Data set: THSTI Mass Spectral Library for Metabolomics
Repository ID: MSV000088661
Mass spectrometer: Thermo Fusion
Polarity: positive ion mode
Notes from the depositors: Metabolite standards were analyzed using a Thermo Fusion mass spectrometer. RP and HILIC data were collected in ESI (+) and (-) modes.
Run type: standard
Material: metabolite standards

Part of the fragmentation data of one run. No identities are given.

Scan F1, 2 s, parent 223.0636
m/z 173.5206|100%, 209.0127|79%, 91.0580|32%, 162.0528|24%, 88.5844|20%, 60.2304|20%, 90.2696|20%, 154.3331|18%

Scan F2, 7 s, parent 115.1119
m/z 91.0582|100%, 90.9485|22%, 95.0165|10%, 96.9961|9%, 108.9592|7%, 81.0009|7%, 92.0613|6%, 74.9464|5%

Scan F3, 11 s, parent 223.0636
m/z 209.0132|100%, 91.0581|30%, 160.1907|24%, 87.0553|24%, 181.8284|23%

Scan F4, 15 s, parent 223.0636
m/z 209.0132|100%, 96.1183|16%, 53.0745|16%, 124.0374|16%, 50.0786|14%

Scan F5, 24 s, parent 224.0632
m/z 209.0130|100%, 155.9755|27%, 50.9373|26%, 207.1535|25%

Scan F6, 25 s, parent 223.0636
m/z 209.0137|100%, 80.0067|21%, 141.0776|21%, 86.8639|20%

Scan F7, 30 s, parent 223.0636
m/z 84.9604|100%, 209.0127|63%, 141.8124|23%, 118.8741|19%, 116.8753|17%

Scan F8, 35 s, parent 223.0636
m/z 173.5252|100%, 209.0128|30%, 118.3083|18%, 55.0091|18%, 89.6126|18%, 53.6595|17%, 220.1270|17%, 79.7962|16%, 62.1351|15%

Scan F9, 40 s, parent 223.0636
m/z 209.0135|100%, 138.8478|20%, 90.0418|19%, 83.0844|19%

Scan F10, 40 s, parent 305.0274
m/z 120.9664|100%, 164.0096|22%

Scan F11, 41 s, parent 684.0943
m/z 142.0265|100%, 283.0190|66%, 265.0107|13%

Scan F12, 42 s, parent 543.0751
m/z 142.0265|100%, 283.0192|66%, 265.0085|30%, 247.0000|9%

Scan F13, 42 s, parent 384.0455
m/z 142.0275|100%, 294.1556|23%, 107.9741|22%, 60.9798|19%

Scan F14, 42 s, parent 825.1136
m/z 283.0192|100%, 305.0013|38%, 142.0268|7%, 617.1556|6%, 436.9764|6%, 576.3766|6%, 612.5464|5%, 516.4533|5%, 409.3664|5%, 184.8027|5%, 76.9027|5%

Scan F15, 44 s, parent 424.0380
m/z 283.0196|100%, 265.0106|72%, 246.9998|19%, 228.9884|18%, 360.7470|16%, 345.0375|13%, 251.0677|13%, 235.1842|13%, 56.0189|13%, 143.1839|13%

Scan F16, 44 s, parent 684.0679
m/z 283.0191|100%, 265.0090|24%

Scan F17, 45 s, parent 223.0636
m/z 209.0131|100%, 202.7617|19%, 97.9009|19%, 52.9288|19%

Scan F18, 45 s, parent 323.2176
m/z 162.1139|100%, 89.9499|18%, 141.1309|16%, 62.9380|15%, 221.8586|15%, 193.0547|15%, 127.9793|14%

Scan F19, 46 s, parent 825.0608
m/z 305.0009|100%, 286.9927|36%, 142.9492|15%, 302.8405|12%, 420.2782|12%, 797.3667|12%, 83.8671|11%, 401.8773|10%, 143.8917|10%, 63.9508|10%, 509.6750|10%, 167.0176|9%, 63.8981|9%

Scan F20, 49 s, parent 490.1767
m/z 148.0614|100%, 88.0400|46%, 138.9044|28%, 446.8676|27%, 373.6978|25%, 283.7064|25%, 354.1471|25%, 55.0840|24%, 237.2151|23%, 165.1011|21%

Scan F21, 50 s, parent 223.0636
m/z 209.0134|100%, 50.9392|24%, 206.9853|23%, 142.0277|22%

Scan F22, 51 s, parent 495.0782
m/z 136.0768|100%, 240.0516|11%, 383.8946|10%, 393.2374|9%, 355.9824|9%, 161.9784|9%, 414.1052|8%

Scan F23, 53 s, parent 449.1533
m/z 189.1236|100%, 129.1034|72%, 84.0816|31%, 130.0871|8%, 145.9855|7%, 152.9247|6%

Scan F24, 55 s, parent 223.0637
m/z 209.0132|100%, 115.1532|29%, 69.9033|25%, 192.1965|24%

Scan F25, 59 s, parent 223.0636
m/z 209.0130|100%, 78.0432|22%, 155.1223|22%, 53.9500|21%

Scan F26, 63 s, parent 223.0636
m/z 209.0133|100%, 183.1046|18%, 86.9317|17%, 116.8808|17%

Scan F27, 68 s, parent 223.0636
m/z 173.5195|100%, 173.5288|28%, 80.7944|9%, 126.8294|8%, 91.0579|8%, 71.2924|8%, 55.3572|7%, 57.7811|7%, 78.5862|7%, 77.5690|7%, 60.8423|7%

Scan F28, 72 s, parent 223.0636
m/z 209.0136|100%, 100.8884|23%, 171.8954|22%, 157.1985|21%

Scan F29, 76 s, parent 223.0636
m/z 209.0126|100%, 79.9623|27%, 58.0252|26%, 89.0689|25%

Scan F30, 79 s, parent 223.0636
m/z 209.0128|100%, 91.0580|60%, 118.9316|59%, 163.0490|51%

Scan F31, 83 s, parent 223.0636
m/z 91.0580|100%, 98.8953|58%, 102.1131|55%, 190.9487|51%, 196.9567|49%

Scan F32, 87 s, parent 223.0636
m/z 91.0580|100%, 171.1636|96%, 56.9389|91%, 68.0379|85%

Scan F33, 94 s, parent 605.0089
m/z 252.9202|100%, 383.7622|70%, 195.0170|60%, 530.3616|60%, 154.1125|60%, 418.9700|57%, 52.0510|56%, 442.9622|55%, 477.3314|53%, 495.5854|53%, 259.9221|53%, 73.9893|52%, 129.8348|51%, 425.9840|50%

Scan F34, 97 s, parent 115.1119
m/z 91.0582|100%, 81.0009|16%, 90.9485|15%, 95.0164|9%, 108.9591|7%, 96.9958|7%, 92.0577|6%

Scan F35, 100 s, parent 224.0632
m/z 173.5191|100%, 173.5283|37%, 209.0130|31%, 59.6427|15%, 55.5510|15%, 128.3042|15%, 52.9491|15%, 63.7407|14%

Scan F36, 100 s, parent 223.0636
m/z 209.0133|100%, 133.1407|25%, 90.0870|23%, 77.0186|22%

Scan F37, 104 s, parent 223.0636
m/z 209.0132|100%, 67.9426|18%, 113.1164|17%, 150.9297|16%

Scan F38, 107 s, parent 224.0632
m/z 173.5233|100%, 209.0130|23%, 165.5167|17%, 132.9599|15%, 117.2864|14%, 65.4621|13%, 161.0343|13%, 155.7797|13%, 154.3137|12%, 117.4456|12%

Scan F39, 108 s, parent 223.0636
m/z 209.0133|100%, 211.8140|18%, 89.0709|18%, 50.8947|18%, 127.8714|16%, 89.0107|15%, 76.0232|15%, 111.0403|14%

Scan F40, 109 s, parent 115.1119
m/z 91.0576|100%, 96.9960|22%, 90.9485|21%, 81.0009|7%, 108.9589|6%, 67.9569|5%, 95.0167|5%

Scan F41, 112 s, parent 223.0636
m/z 209.0137|100%, 91.0580|18%, 179.7784|15%, 144.0726|15%, 87.0514|15%

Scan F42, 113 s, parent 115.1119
m/z 91.0577|100%, 81.0010|18%, 90.9485|16%, 95.0167|8%, 96.9958|7%, 93.0371|4%

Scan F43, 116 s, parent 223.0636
m/z 209.0133|100%, 78.8996|22%, 86.9430|21%, 65.9036|19%

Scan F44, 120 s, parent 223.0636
m/z 209.0132|100%, 65.9222|24%, 79.0768|23%, 132.1489|21%, 73.9634|20%, 83.0804|20%, 84.8846|19%

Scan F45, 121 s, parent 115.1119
m/z 91.0582|100%, 96.9961|26%, 90.9485|19%, 81.0009|8%, 95.0166|8%, 108.9590|7%, 92.0579|5%, 52.9198|4%

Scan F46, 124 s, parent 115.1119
m/z 91.0576|100%, 90.9485|18%, 95.0168|16%, 96.9960|15%, 81.0007|11%, 108.9590|6%

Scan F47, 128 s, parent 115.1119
m/z 91.0582|100%, 96.9960|17%, 90.9485|16%, 81.0008|11%, 95.0165|7%, 92.0575|7%, 108.9590|6%, 93.0371|5%, 50.9158|4%

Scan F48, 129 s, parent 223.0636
m/z 173.5238|100%, 209.0134|41%, 170.9018|7%, 68.7553|6%, 96.2685|6%, 122.6106|6%, 120.3775|6%, 112.9692|6%, 63.7574|6%, 111.2062|6%

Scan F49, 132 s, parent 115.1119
m/z 91.0582|100%, 96.9961|17%, 90.9486|15%, 95.0166|12%, 108.9591|7%, 81.0010|6%, 93.0374|5%

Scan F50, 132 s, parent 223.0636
m/z 209.0135|100%, 173.5270|64%, 173.5178|52%, 62.8340|18%, 90.3880|18%, 73.0892|16%, 55.6163|16%, 87.8175|15%, 55.7467|15%, 88.5698|15%, 91.0584|14%, 65.8005|14%, 88.1845|14%

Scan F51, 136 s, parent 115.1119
m/z 91.0582|100%, 90.9486|23%, 95.0168|16%, 81.0009|8%, 96.9959|8%, 93.0376|7%, 92.0577|5%, 98.8530|4%

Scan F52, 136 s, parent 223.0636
m/z 209.0133|100%, 120.0405|27%, 77.8955|26%, 76.9887|22%, 52.0129|22%, 136.0143|22%, 59.9488|20%

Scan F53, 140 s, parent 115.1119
m/z 91.0582|100%, 90.9484|22%, 96.9960|18%, 95.0166|9%, 81.0010|8%, 108.9589|6%, 106.8821|4%, 63.9379|4%, 92.0613|4%

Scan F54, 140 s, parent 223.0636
m/z 209.0133|100%, 91.0580|24%, 72.9199|20%, 189.0200|19%, 174.9112|17%

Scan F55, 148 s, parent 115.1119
m/z 91.0576|100%, 96.9959|19%, 90.9485|16%, 95.0165|16%, 81.0009|8%, 108.9589|6%, 92.0613|5%

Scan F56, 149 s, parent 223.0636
m/z 209.0120|100%, 173.5211|81%, 202.8446|17%, 50.6173|16%, 53.2088|15%, 71.5760|15%, 137.0789|14%, 137.2012|13%, 67.5780|13%, 94.1637|13%

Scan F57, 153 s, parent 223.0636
m/z 122.9813|100%, 174.2098|96%, 91.0581|93%, 72.9631|91%, 70.0139|87%

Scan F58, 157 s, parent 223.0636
m/z 91.0579|100%, 109.9265|69%, 121.0160|68%, 177.1667|66%

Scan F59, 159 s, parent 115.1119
m/z 91.0582|100%, 96.9959|18%, 90.9485|16%, 95.0167|15%, 81.0008|9%, 108.9591|7%, 92.0581|5%, 105.1020|5%

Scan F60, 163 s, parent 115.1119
m/z 91.0576|100%, 96.9960|17%, 81.0010|14%, 108.9590|8%, 95.0167|8%, 92.0577|7%, 90.9483|7%, 50.9791|5%, 93.0371|4%, 86.1191|4%, 87.0288|4%

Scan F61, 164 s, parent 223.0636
m/z 209.0133|100%, 91.0581|42%, 140.0630|23%, 83.9547|21%, 86.0613|19%

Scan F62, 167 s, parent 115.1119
m/z 91.0576|100%, 96.9960|17%, 95.0167|16%, 90.9482|10%, 81.0008|7%, 92.0579|5%, 76.9743|4%

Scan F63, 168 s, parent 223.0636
m/z 173.5218|100%, 209.0134|67%, 141.5719|17%, 120.4614|16%, 75.3112|16%, 218.5318|14%, 209.4676|14%, 55.7582|13%, 68.2153|13%

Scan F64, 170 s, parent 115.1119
m/z 91.0582|100%, 90.9484|17%, 81.0009|16%, 96.9960|15%, 95.0165|14%, 108.9588|12%, 93.0375|5%

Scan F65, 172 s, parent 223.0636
m/z 209.0133|100%, 193.1773|19%, 51.0612|19%, 94.9166|19%, 93.9225|16%, 70.9828|15%

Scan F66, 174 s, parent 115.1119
m/z 91.0582|100%, 81.0010|17%, 95.0168|15%, 90.9484|15%, 96.9957|9%, 92.0576|6%, 108.9591|5%

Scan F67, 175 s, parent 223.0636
m/z 209.0134|100%, 91.0583|20%, 149.0244|18%, 53.9826|18%, 78.1109|17%, 128.8558|17%, 92.0002|16%

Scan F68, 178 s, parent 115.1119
m/z 91.0576|100%, 90.9484|20%, 95.0165|14%, 96.9957|12%, 81.0008|8%, 108.9591|6%, 92.0578|6%

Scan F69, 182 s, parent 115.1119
m/z 91.0576|100%, 96.9959|15%, 90.9484|14%, 95.0165|14%, 81.0008|6%, 93.0375|5%, 108.9590|4%

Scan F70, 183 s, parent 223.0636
m/z 209.0134|100%, 169.9338|40%, 204.1698|31%, 153.1236|24%, 91.0579|24%, 111.0716|24%, 128.9711|23%

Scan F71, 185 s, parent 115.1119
m/z 91.0582|100%, 96.9960|21%, 90.9483|14%, 95.0164|10%, 92.0577|9%, 81.0009|8%, 93.0373|8%, 108.9595|6%

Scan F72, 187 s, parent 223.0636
m/z 209.0133|100%, 132.9602|22%, 164.0933|21%, 51.0139|19%, 54.0014|19%, 157.1412|18%, 102.8914|17%

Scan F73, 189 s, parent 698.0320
m/z 161.0615|100%, 81.0344|95%, 160.0535|14%, 296.9594|7%, 617.1135|5%, 162.0644|4%

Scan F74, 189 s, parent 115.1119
m/z 91.0582|100%, 96.9959|23%, 90.9484|19%, 95.0166|10%, 93.0372|6%, 81.0009|6%, 98.9405|5%, 74.9817|4%

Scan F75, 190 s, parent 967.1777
m/z 81.0342|100%, 207.0766|26%, 888.6179|4%

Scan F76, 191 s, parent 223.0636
m/z 173.5249|100%, 209.0133|23%, 173.5156|18%, 64.5261|5%, 115.3222|4%

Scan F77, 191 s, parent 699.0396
m/z 81.0337|100%, 161.0599|100%, 160.0534|15%, 296.9585|5%, 376.9847|5%

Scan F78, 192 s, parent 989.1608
m/z 345.0461|100%, 200.9924|68%, 219.0046|26%, 81.0342|13%, 908.6793|8%, 717.8025|7%, 80.0874|7%, 352.7779|7%, 100.9605|7%, 264.8695|7%, 58.9201|6%

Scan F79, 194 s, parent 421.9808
m/z 81.0343|100%, 296.9587|20%, 259.9896|9%, 60.9282|6%, 58.9308|6%, 197.1397|6%

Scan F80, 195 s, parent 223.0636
m/z 209.0118|100%, 91.0580|15%, 198.0262|15%, 56.0511|14%, 66.9583|13%

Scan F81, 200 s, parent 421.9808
m/z 81.0342|100%, 329.8437|18%, 330.2847|17%, 121.1197|17%, 300.8384|16%, 83.0946|16%, 88.9286|16%

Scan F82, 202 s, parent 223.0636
m/z 209.0133|100%, 151.0027|21%, 77.9951|20%, 161.7989|20%, 208.8993|19%, 96.0055|18%

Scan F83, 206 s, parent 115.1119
m/z 91.0582|100%, 90.9485|22%, 81.0008|14%, 95.0165|13%, 93.0375|7%, 92.0575|6%

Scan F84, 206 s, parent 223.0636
m/z 209.0135|100%, 172.0467|21%, 130.1418|20%, 124.8675|20%, 183.0064|19%, 53.9234|19%, 145.8516|18%

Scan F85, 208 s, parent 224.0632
m/z 173.5186|100%, 173.5279|52%, 209.0134|32%, 79.3948|18%, 58.2640|17%, 141.3439|16%, 202.4936|16%, 109.5370|16%, 92.6593|15%, 68.5176|15%, 56.9640|15%, 119.5315|15%, 183.3393|15%

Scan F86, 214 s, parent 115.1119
m/z 91.0582|100%, 90.9484|17%, 96.9959|11%, 81.0008|11%, 95.0165|11%, 93.0373|8%, 51.0659|4%

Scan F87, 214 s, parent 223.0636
m/z 209.0133|100%, 86.0892|25%, 218.8046|24%, 107.8922|23%, 75.0683|22%, 101.9264|21%, 136.1812|20%, 160.0603|19%

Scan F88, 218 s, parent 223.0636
m/z 209.0134|100%, 149.0233|26%, 178.8790|24%, 186.1004|22%, 58.9519|21%, 59.0289|20%

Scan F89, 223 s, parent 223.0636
m/z 209.0130|100%, 188.9270|55%, 202.1586|50%, 96.0592|48%, 206.0785|48%

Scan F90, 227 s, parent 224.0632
m/z 173.5266|100%, 173.5176|41%, 183.0907|21%, 71.7986|18%, 79.7739|17%, 101.5864|17%, 77.4185|17%, 114.7856|16%, 62.2241|16%, 155.6765|16%, 67.9413|16%, 61.8765|16%, 129.6554|16%, 59.0957|15%

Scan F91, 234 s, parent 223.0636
m/z 209.0132|100%, 208.9610|72%, 60.8937|66%, 87.0268|66%, 147.8871|65%, 169.1546|64%, 144.1655|60%
